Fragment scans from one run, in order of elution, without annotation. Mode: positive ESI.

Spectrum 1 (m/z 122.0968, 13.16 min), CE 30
122.0968	100
79.0545	1

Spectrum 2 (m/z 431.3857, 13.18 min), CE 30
331.9212	100
251.3237	74
209.9406	71
77.4702	69
71.1588	63
55.2995	69

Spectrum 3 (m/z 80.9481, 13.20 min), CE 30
80.9483	100
72.7935	19
64.5631	15

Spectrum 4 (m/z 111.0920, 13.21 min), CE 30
111.0920	100
70.0654	22

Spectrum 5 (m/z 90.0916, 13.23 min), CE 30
90.0370	100

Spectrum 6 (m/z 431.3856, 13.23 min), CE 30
211.6496	100
134.4304	100
119.3454	89
62.2061	92
51.7881	86
50.2640	95

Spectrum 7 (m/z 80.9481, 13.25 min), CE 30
80.9481	100
79.0544	22
71.0840	21
65.0197	21

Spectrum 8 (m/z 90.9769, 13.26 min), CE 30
89.1997	97
64.7786	100
58.9495	96
58.4569	98

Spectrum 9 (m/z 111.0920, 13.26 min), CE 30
111.0920	100
70.0654	23

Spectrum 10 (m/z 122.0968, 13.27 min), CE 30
122.0968	100
79.0544	2

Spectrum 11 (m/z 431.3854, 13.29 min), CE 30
198.1264	96
83.0857	100
75.9979	95
52.9105	90

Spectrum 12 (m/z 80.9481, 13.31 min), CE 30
80.9479	100
64.4108	13
57.5817	15

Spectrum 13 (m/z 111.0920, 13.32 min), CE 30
111.0920	100
70.0654	21

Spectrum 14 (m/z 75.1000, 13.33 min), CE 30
75.1000	100
59.9309	1

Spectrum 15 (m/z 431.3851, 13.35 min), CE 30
262.1169	80
242.4586	86
228.1976	100
136.7746	69
86.6559	76
78.4183	72
75.2747	74
71.7901	66
68.8324	73
54.2685	79

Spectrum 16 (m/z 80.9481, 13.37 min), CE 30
80.9480	100
67.1890	19
66.5644	20

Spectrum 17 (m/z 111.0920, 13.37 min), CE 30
111.0920	100
70.0654	22

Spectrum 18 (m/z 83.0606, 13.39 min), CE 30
83.0606	100
56.0499	3

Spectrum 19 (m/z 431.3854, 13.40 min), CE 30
276.8703	92
272.6488	88
219.7754	83
119.6471	85
103.6969	71
89.6582	80
83.1671	75
67.0548	100

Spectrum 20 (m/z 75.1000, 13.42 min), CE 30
75.1000	100

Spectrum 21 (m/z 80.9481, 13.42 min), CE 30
80.9481	100
65.9937	31

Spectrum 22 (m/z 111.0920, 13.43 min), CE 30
111.0920	100
70.0654	21

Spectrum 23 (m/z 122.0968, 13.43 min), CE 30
122.0968	100
79.0545	1

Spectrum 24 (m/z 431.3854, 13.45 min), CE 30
315.0386	74
159.9306	74
81.0700	100
70.9377	68

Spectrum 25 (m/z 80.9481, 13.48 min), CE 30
80.9482	100
72.4120	14
53.1674	17

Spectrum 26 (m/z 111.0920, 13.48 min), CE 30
111.0920	100
70.0654	23

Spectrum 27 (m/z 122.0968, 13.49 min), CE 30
122.0968	100
79.0545	1

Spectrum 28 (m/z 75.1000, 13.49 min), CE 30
75.1000	100

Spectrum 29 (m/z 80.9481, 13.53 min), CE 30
80.9478	100
79.0544	16
65.9939	19

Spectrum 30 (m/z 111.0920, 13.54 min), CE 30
111.0920	100
70.0654	23

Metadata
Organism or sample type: Homo sapiens
Acquired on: Thermo Q Exactive Plus Orbitrap
Study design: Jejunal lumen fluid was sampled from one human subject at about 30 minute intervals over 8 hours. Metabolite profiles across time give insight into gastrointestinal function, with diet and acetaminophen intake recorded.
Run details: method: HILIC, positive mode; material: jejunum lumen supernatant; time: time point 17; factor: Time point 17
Title: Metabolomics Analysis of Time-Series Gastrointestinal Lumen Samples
